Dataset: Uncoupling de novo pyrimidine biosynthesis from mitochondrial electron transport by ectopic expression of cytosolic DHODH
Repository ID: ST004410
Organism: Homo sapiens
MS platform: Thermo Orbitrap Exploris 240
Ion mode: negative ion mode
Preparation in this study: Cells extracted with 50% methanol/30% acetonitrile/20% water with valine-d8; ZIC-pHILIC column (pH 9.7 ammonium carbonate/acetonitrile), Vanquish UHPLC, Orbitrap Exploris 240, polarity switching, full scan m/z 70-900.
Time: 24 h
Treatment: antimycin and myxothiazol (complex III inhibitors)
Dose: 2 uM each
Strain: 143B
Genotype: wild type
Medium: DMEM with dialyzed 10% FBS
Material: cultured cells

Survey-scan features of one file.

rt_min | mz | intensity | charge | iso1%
6.65 | 606.328 | 7.9e4 | - | -
6.65 | 128.997 | 6.1e4 | - | -
6.65 | 764.672 | 6.0e4 | - | -
6.65 | 217.045 | 5.5e4 | - | -
6.67 | 181.072 | 3.3e5 | - | -
6.67 | 61.002 | 1.5e5 | - | -
6.67 | 222.044 | 8.5e4 | - | -
6.67 | 517.323 | 8.5e4 | - | -
6.68 | 217.048 | 2.0e6 | 1 | 8
6.68 | 70.946 | 1.2e6 | - | -
6.68 | 428.319 | 1.0e5 | - | -
6.70 | 199.134 | 9.4e4 | - | -
6.70 | 123.949 | 6.4e4 | - | -
6.70 | 765.337 | 5.7e4 | - | -
6.71 | 72.943 | 1.2e6 | - | -
6.71 | 286.880 | 1.1e5 | - | -
6.71 | 241.094 | 4.7e4 | - | -
6.73 | 87.009 | 1.4e6 | - | -
6.73 | 282.081 | 9.7e4 | - | -
6.73 | 178.054 | 7.6e4 | - | -
6.73 | 103.040 | 7.5e4 | - | -
6.73 | 270.216 | 5.5e4 | - | -
6.74 | 75.009 | 6.2e5 | - | -
6.74 | 766.670 | 1.0e5 | - | -
6.74 | 782.006 | 9.6e4 | - | -
6.74 | 117.056 | 6.4e4 | - | -
6.76 | 135.030 | 4.8e5 | - | -
6.76 | 130.087 | 9.2e4 | - | -
6.76 | 551.328 | 7.5e4 | - | -
6.76 | 658.664 | 5.8e4 | - | -
6.77 | 72.943 | 1.5e6 | - | -
6.77 | 128.035 | 7.0e5 | - | -
6.77 | 785.668 | 1.2e5 | - | -
6.77 | 202.083 | 1.1e5 | - | -
6.77 | 643.660 | 8.0e4 | - | -
6.77 | 210.932 | 4.7e4 | - | -
6.79 | 117.019 | 8.8e5 | - | -
6.79 | 697.330 | 1.7e5 | - | -
6.79 | 288.877 | 8.3e4 | - | -
6.79 | 115.076 | 6.6e4 | - | -
6.79 | 623.330 | 5.5e4 | - | -
6.79 | 383.484 | 5.3e4 | - | -
6.79 | 144.067 | 5.0e4 | - | -
6.79 | 330.165 | 4.5e4 | - | -
6.79 | 680.328 | 3.7e4 | - | -
6.80 | 215.033 | 2.0e6 | - | -
6.80 | 164.840 | 2.6e5 | - | -
6.80 | 290.088 | 2.1e5 | - | -
6.80 | 144.970 | 1.1e5 | - | -
6.80 | 587.994 | 1.0e5 | - | -
6.80 | 162.041 | 7.6e4 | - | -
6.80 | 657.999 | 7.4e4 | - | -
6.80 | 86.000 | 6.5e4 | - | -
6.80 | 132.030 | 5.3e4 | - | -
6.80 | 678.996 | 5.3e4 | - | -
6.80 | 111.020 | 5.2e4 | - | -
6.82 | 87.009 | 1.4e6 | 1 | 6
6.82 | 641.664 | 1.1e5 | - | -
6.82 | 500.987 | 8.6e4 | - | -
6.82 | 134.943 | 7.6e4 | - | -
6.82 | 838.505 | 7.4e4 | - | -
6.82 | 170.997 | 7.0e4 | - | -
6.82 | 63.809 | 3.9e4 | - | -
6.84 | 245.114 | 2.0e5 | - | -
6.84 | 692.670 | 1.1e5 | - | -
6.84 | 659.997 | 9.1e4 | - | -
6.84 | 516.658 | 8.8e4 | - | -
6.84 | 213.150 | 7.2e4 | - | -
6.84 | 198.954 | 5.0e4 | - | -
6.84 | 127.040 | 4.6e4 | - | -
6.85 | 87.009 | 1.5e6 | 1 | 6
6.85 | 128.035 | 8.7e5 | - | -
6.85 | 118.051 | 4.1e5 | - | -
6.85 | 202.072 | 9.6e4 | - | -
6.85 | 130.889 | 8.8e4 | - | -
6.85 | 183.103 | 4.9e4 | - | -
6.87 | 162.839 | 8.8e5 | - | -
6.87 | 160.842 | 8.4e5 | - | -
6.87 | 197.808 | 6.8e5 | - | -
6.87 | 195.811 | 5.7e5 | - | -
6.87 | 164.039 | 5.4e5 | - | -
6.87 | 199.805 | 4.3e5 | - | -
6.87 | 96.967 | 1.7e5 | - | -
6.87 | 214.047 | 1.7e5 | - | -
6.87 | 304.034 | 1.5e5 | - | -
6.87 | 135.895 | 8.9e4 | - | -
6.87 | 420.108 | 8.6e4 | - | -
6.87 | 201.802 | 6.4e4 | - | -
6.87 | 598.493 | 5.9e4 | - | -
6.88 | 233.078 | 1.8e5 | - | -
6.88 | 161.057 | 8.5e4 | - | -
6.88 | 782.340 | 7.9e4 | - | -
6.88 | 185.155 | 6.9e4 | - | -
6.88 | 288.120 | 6.3e4 | - | -
6.90 | 216.036 | 1.0e6 | - | -
6.90 | 273.120 | 1.6e5 | - | -
6.90 | 232.094 | 1.1e5 | - | -
6.90 | 677.665 | 5.6e4 | - | -
6.90 | 201.077 | 5.6e4 | - | -
6.90 | 518.988 | 5.5e4 | - | -
6.90 | 146.046 | 3.7e4 | - | -
6.91 | 96.972 | 1.9e5 | - | -
6.91 | 403.555 | 1.5e5 | - | -
6.91 | 604.997 | 8.0e4 | - | -
6.91 | 624.994 | 8.0e4 | - | -
6.91 | 283.191 | 5.8e4 | - | -
6.93 | 118.051 | 7.1e5 | - | -
6.93 | 383.114 | 1.5e5 | - | -
6.93 | 697.330 | 1.4e5 | - | -
6.93 | 498.990 | 1.3e5 | - | -
6.93 | 60.999 | 1.2e5 | - | -
6.93 | 552.659 | 1.1e5 | - | -
6.93 | 605.663 | 8.6e4 | - | -
6.93 | 513.995 | 6.5e4 | - | -
6.93 | 696.996 | 5.7e4 | - | -
6.93 | 277.051 | 5.6e4 | - | -
6.93 | 307.205 | 4.2e4 | - | -
6.95 | 162.982 | 8.4e5 | - | -
6.95 | 88.004 | 6.6e5 | - | -
6.95 | 164.840 | 2.6e5 | - | -
6.95 | 659.331 | 9.8e4 | - | -
6.95 | 110.899 | 5.1e4 | - | -
6.96 | 781.009 | 1.3e5 | - | -
6.96 | 428.319 | 1.1e5 | - | -
6.96 | 99.045 | 8.8e4 | - | -
6.96 | 757.502 | 6.6e4 | - | -
6.96 | 675.001 | 4.5e4 | - | -
6.96 | 232.925 | 4.4e4 | - | -
6.98 | 87.009 | 1.4e6 | - | -
6.98 | 134.895 | 8.3e5 | - | -
6.98 | 162.839 | 5.4e5 | - | -
6.98 | 197.808 | 5.4e5 | - | -
6.98 | 195.811 | 4.2e5 | - | -
6.98 | 136.892 | 2.5e5 | - | -
6.98 | 840.003 | 1.2e5 | - | -
6.98 | 553.154 | 7.6e4 | - | -
6.98 | 344.978 | 6.5e4 | - | -
6.98 | 138.020 | 6.4e4 | - | -
6.98 | 169.051 | 5.5e4 | - | -
6.99 | 218.033 | 1.0e6 | - | -
6.99 | 348.086 | 1.2e5 | - | -
6.99 | 624.662 | 1.2e5 | - | -
6.99 | 83.025 | 1.0e5 | - | -
6.99 | 221.082 | 7.9e4 | - | -
6.99 | 252.055 | 6.4e4 | - | -
6.99 | 117.056 | 5.9e4 | - | -
6.99 | 156.030 | 4.9e4 | - | -
7.01 | 118.051 | 1.0e6 | - | -
7.01 | 801.339 | 1.4e5 | - | -
7.01 | 250.976 | 9.5e4 | - | -
7.01 | 692.004 | 9.5e4 | - | -
7.01 | 211.001 | 8.4e4 | - | -
7.01 | 381.487 | 8.3e4 | - | -
7.02 | 97.973 | 3.0e5 | - | -
7.02 | 837.007 | 2.1e5 | - | -
7.02 | 347.102 | 1.8e5 | - | -
7.02 | 246.982 | 9.4e4 | - | -
7.02 | 587.329 | 8.9e4 | - | -
7.02 | 97.974 | 5.9e4 | - | -
7.02 | 604.331 | 5.8e4 | - | -
7.02 | 244.084 | 4.6e4 | - | -
7.04 | 191.067 | 1.8e5 | - | -
7.04 | 167.021 | 1.2e5 | - | -
7.04 | 658.000 | 8.8e4 | - | -
7.05 | 218.033 | 1.7e6 | - | -
7.05 | 88.004 | 8.2e5 | - | -
7.05 | 551.993 | 1.4e5 | - | -
7.05 | 305.045 | 1.4e5 | - | -
7.05 | 192.051 | 1.2e5 | - | -
7.05 | 516.657 | 8.9e4 | - | -
7.05 | 658.665 | 7.5e4 | - | -
7.07 | 695.998 | 2.0e5 | - | -
7.07 | 782.006 | 9.8e4 | - | -
7.09 | 462.989 | 2.1e5 | - | -
7.09 | 113.989 | 1.9e5 | - | -
7.09 | 808.118 | 1.5e5 | - | -
7.09 | 464.986 | 1.2e5 | - | -
7.09 | 460.992 | 1.2e5 | - | -
7.09 | 435.489 | 1.0e5 | - | -
7.09 | 108.920 | 9.7e4 | - | -
7.09 | 144.030 | 9.4e4 | - | -
7.09 | 596.495 | 9.2e4 | - | -
7.09 | 677.665 | 9.2e4 | - | -
7.09 | 513.995 | 7.5e4 | - | -
7.09 | 106.923 | 7.5e4 | - | -
7.09 | 384.482 | 6.0e4 | - | -
7.10 | 118.051 | 1.5e6 | - | -
7.10 | 162.982 | 1.0e6 | - | -
7.10 | 321.238 | 3.8e5 | - | -
7.10 | 77.025 | 1.7e5 | - | -
7.10 | 784.336 | 1.3e5 | - | -
7.10 | 126.020 | 6.3e4 | - | -
7.10 | 420.108 | 4.9e4 | - | -
7.12 | 308.109 | 3.2e5 | - | -
7.12 | 675.668 | 1.7e5 | - | -
7.12 | 839.004 | 1.3e5 | - | -
7.12 | 553.990 | 1.2e5 | - | -
7.12 | 215.014 | 8.2e4 | - | -
7.12 | 218.986 | 7.8e4 | - | -
7.12 | 213.077 | 7.6e4 | - | -
7.12 | 96.009 | 7.0e4 | - | -
7.12 | 271.228 | 6.7e4 | - | -
7.13 | 308.094 | 1.1e6 | 1 | 24
7.13 | 290.088 | 6.4e5 | - | -
7.13 | 694.001 | 2.5e5 | - | -
7.13 | 131.046 | 2.0e5 | - | -
7.13 | 802.671 | 1.7e5 | - | -
7.13 | 301.983 | 1.4e5 | - | -
7.13 | 171.066 | 1.3e5 | - | -
7.13 | 125.946 | 1.3e5 | - | -
7.13 | 642.994 | 1.0e5 | - | -
7.13 | 358.979 | 9.9e4 | - | -
7.13 | 782.340 | 9.3e4 | - | -
7.13 | 242.076 | 7.7e4 | - | -
7.13 | 269.249 | 6.5e4 | - | -
7.15 | 160.842 | 6.1e5 | - | -
7.15 | 96.972 | 2.2e5 | - | -
7.15 | 623.996 | 1.9e5 | - | -
7.15 | 804.003 | 1.9e5 | - | -
7.15 | 731.999 | 1.4e5 | - | -
7.15 | 803.336 | 1.4e5 | - | -
7.15 | 551.327 | 1.3e5 | - | -
7.15 | 132.030 | 1.2e5 | - | -
7.15 | 835.010 | 1.2e5 | - | -
7.15 | 642.329 | 1.1e5 | - | -
7.15 | 547.088 | 9.4e4 | - | -
7.15 | 492.486 | 9.1e4 | - | -
7.15 | 91.967 | 8.4e4 | - | -
7.16 | 344.075 | 1.1e6 | 1 | 15
7.16 | 838.006 | 3.1e5 | - | -
7.16 | 355.983 | 2.4e5 | - | -
7.16 | 77.025 | 2.4e5 | - | -
7.16 | 693.335 | 2.0e5 | - | -
7.16 | 498.324 | 1.9e5 | - | -
7.16 | 783.671 | 1.8e5 | - | -
7.16 | 330.481 | 1.7e5 | - | -
7.16 | 220.083 | 1.6e5 | - | -
7.16 | 595.497 | 1.4e5 | - | -
7.16 | 553.324 | 1.3e5 | - | -
7.16 | 678.330 | 1.2e5 | - | -
7.16 | 587.995 | 1.2e5 | - | -
7.16 | 730.003 | 1.2e5 | - | -
7.16 | 327.486 | 1.1e5 | - | -
7.16 | 426.987 | 1.0e5 | - | -
7.18 | 195.051 | 1.5e6 | - | -
7.18 | 142.973 | 8.2e5 | - | -
7.18 | 195.976 | 7.5e5 | - | -
7.18 | 87.973 | 5.0e5 | - | -
7.18 | 694.667 | 2.9e5 | - | -
7.18 | 517.989 | 2.2e5 | - | -
7.18 | 463.987 | 1.7e5 | - | -
7.18 | 159.066 | 1.6e5 | - | -
7.18 | 248.979 | 1.5e5 | - | -
7.18 | 542.494 | 1.0e5 | - | -
7.18 | 331.480 | 9.8e4 | - | -
7.19 | 319.241 | 1.1e6 | 1 | 25
7.19 | 74.940 | 1.1e6 | - | -
7.19 | 140.976 | 6.1e5 | - | -
7.19 | 193.979 | 5.2e5 | - | -
7.19 | 197.973 | 4.2e5 | - | -
7.19 | 89.970 | 3.5e5 | - | -
7.19 | 836.009 | 3.5e5 | - | -
7.19 | 170.046 | 3.2e5 | - | -
7.19 | 102.020 | 3.0e5 | - | -
7.19 | 515.992 | 2.5e5 | - | -
7.19 | 329.483 | 2.4e5 | - | -
7.19 | 144.970 | 2.3e5 | - | -
7.19 | 802.004 | 1.7e5 | - | -
7.19 | 499.656 | 1.7e5 | - | -
7.19 | 305.189 | 1.6e5 | - | -
7.19 | 623.330 | 1.1e5 | - | -
7.21 | 162.982 | 1.2e6 | - | -
7.21 | 118.993 | 8.2e5 | - | -
7.21 | 84.991 | 4.3e5 | - | -
7.21 | 293.207 | 3.6e5 | - | -
7.21 | 168.832 | 2.9e5 | - | -
7.21 | 354.985 | 2.8e5 | - | -
7.21 | 409.985 | 1.8e5 | - | -
7.21 | 568.995 | 1.8e5 | - | -
7.21 | 490.489 | 1.7e5 | - | -
7.21 | 489.490 | 1.2e5 | - | -
7.21 | 125.001 | 1.2e5 | - | -
7.21 | 569.994 | 1.1e5 | - | -
7.21 | 63.992 | 9.8e4 | - | -
7.22 | 164.840 | 2.0e6 | - | -
7.22 | 162.842 | 1.7e6 | - | -
7.22 | 291.210 | 1.0e6 | - | -
7.22 | 68.996 | 9.9e5 | - | -
7.22 | 166.835 | 6.0e5 | - | -
7.22 | 166.837 | 4.8e5 | - | -
7.22 | 226.864 | 4.6e5 | - | -
7.22 | 163.840 | 4.6e5 | - | -
7.22 | 112.999 | 3.9e5 | - | -
7.22 | 364.118 | 3.5e5 | - | -
7.22 | 217.021 | 3.4e5 | - | -
7.22 | 837.340 | 2.2e5 | - | -
7.22 | 105.019 | 2.0e5 | - | -
7.22 | 187.061 | 1.9e5 | - | -
7.22 | 129.039 | 1.8e5 | - | -
7.22 | 838.671 | 1.7e5 | - | -
7.22 | 295.043 | 1.6e5 | - | -
7.24 | 88.004 | 1.3e6 | - | -
7.24 | 154.028 | 1.3e6 | - | -
7.24 | 217.023 | 1.1e6 | - | -
7.24 | 245.924 | 5.6e5 | - | -
7.24 | 103.999 | 5.6e5 | - | -
7.24 | 168.989 | 5.4e5 | - | -
7.24 | 247.921 | 4.3e5 | - | -
7.24 | 156.025 | 3.5e5 | - | -
7.24 | 362.969 | 3.2e5 | - | -
7.24 | 103.004 | 2.5e5 | - | -
7.24 | 187.098 | 2.2e5 | - | -
7.24 | 333.220 | 2.0e5 | - | -
7.24 | 233.043 | 2.0e5 | - | -
7.24 | 196.065 | 1.6e5 | - | -
7.26 | 217.024 | 8.7e5 | 1 | 16
7.26 | 92.928 | 8.0e5 | - | -
7.26 | 607.134 | 5.4e5 | - | -
7.26 | 318.980 | 3.3e5 | - | -
7.26 | 331.001 | 3.0e5 | - | -
7.26 | 173.046 | 2.3e5 | - | -
7.26 | 119.048 | 2.2e5 | - | -
7.26 | 294.064 | 2.1e5 | - | -
7.27 | 549.175 | 1.4e6 | 1 | 24
7.27 | 215.024 | 1.1e6 | - | -
7.27 | 231.099 | 7.4e5 | - | -
7.27 | 245.043 | 7.0e5 | - | -
7.27 | 347.074 | 6.7e5 | - | -
7.27 | 215.043 | 5.1e5 | - | -
7.27 | 329.006 | 5.0e5 | - | -
7.27 | 226.862 | 4.9e5 | - | -
7.27 | 145.051 | 4.7e5 | - | -
7.27 | 609.131 | 2.8e5 | - | -
7.27 | 247.040 | 2.7e5 | - | -
7.27 | 167.836 | 2.4e5 | - | -
7.27 | 349.071 | 2.4e5 | - | -
7.27 | 319.091 | 2.3e5 | - | -
7.27 | 178.977 | 1.6e5 | - | -
7.29 | 161.057 | 6.4e5 | - | -
7.29 | 84.009 | 5.8e5 | - | -
7.29 | 350.030 | 5.2e5 | - | -
7.29 | 260.980 | 3.8e5 | - | -
7.29 | 165.041 | 3.5e5 | - | -
7.29 | 277.050 | 3.4e5 | - | -
7.29 | 806.277 | 3.4e5 | - | -
7.29 | 472.135 | 3.2e5 | - | -
7.29 | 89.024 | 1.9e5 | - | -
7.29 | 213.017 | 1.8e5 | - | -
7.29 | 188.093 | 1.2e5 | - | -
7.30 | 199.805 | 2.3e6 | - | -
7.30 | 136.892 | 1.9e6 | - | -
7.30 | 164.837 | 1.4e6 | - | -
7.30 | 87.009 | 1.3e6 | - | -
7.30 | 729.238 | 7.5e5 | 1 | 24
7.30 | 237.124 | 7.1e5 | - | -
7.30 | 197.022 | 5.8e5 | - | -
7.30 | 352.027 | 4.1e5 | - | -
7.30 | 307.115 | 3.8e5 | - | -
7.30 | 368.108 | 3.6e5 | - | -
7.30 | 258.982 | 3.2e5 | - | -
7.30 | 394.975 | 1.5e5 | - | -
7.30 | 175.061 | 1.3e5 | - | -
7.32 | 460.106 | 4.5e5 | - | -
7.32 | 199.134 | 3.3e5 | - | -
7.32 | 293.010 | 3.1e5 | - | -
7.32 | 269.249 | 3.0e5 | - | -
7.32 | 212.979 | 2.5e5 | - | -
7.32 | 588.657 | 2.5e5 | - | -
7.32 | 787.197 | 2.2e5 | - | -
7.32 | 159.066 | 2.1e5 | - | -
7.32 | 418.111 | 2.0e5 | - | -
7.32 | 78.959 | 1.6e5 | - | -
7.32 | 348.106 | 1.3e5 | - | -
7.33 | 71.014 | 2.3e6 | - | -
7.33 | 256.096 | 8.8e5 | - | -
7.33 | 116.035 | 4.2e5 | - | -
7.33 | 297.243 | 3.8e5 | - | -
7.33 | 462.128 | 1.7e5 | - | -
7.33 | 354.072 | 1.5e5 | - | -
7.33 | 63.809 | 1.5e5 | - | -
7.35 | 145.062 | 1.9e6 | - | -
7.35 | 269.212 | 8.6e5 | 1 | 21
7.35 | 115.040 | 7.3e5 | - | -
7.35 | 80.965 | 5.3e5 | - | -
7.35 | 227.202 | 4.9e5 | - | -
7.35 | 241.217 | 4.0e5 | - | -
7.35 | 281.249 | 3.8e5 | - | -
7.35 | 157.087 | 3.3e5 | - | -
7.35 | 99.009 | 3.2e5 | - | -
7.35 | 249.109 | 2.9e5 | - | -
7.35 | 185.082 | 2.2e5 | - | -
7.35 | 199.098 | 1.9e5 | - | -
7.35 | 96.009 | 1.6e5 | - | -
7.35 | 114.056 | 1.6e5 | - | -
7.36 | 381.110 | 1.5e6 | - | -
7.36 | 131.035 | 8.0e5 | - | -
7.36 | 119.035 | 7.9e5 | - | -
7.36 | 282.065 | 6.3e5 | - | -
7.36 | 436.158 | 5.6e5 | - | -
7.36 | 328.116 | 3.6e5 | - | -
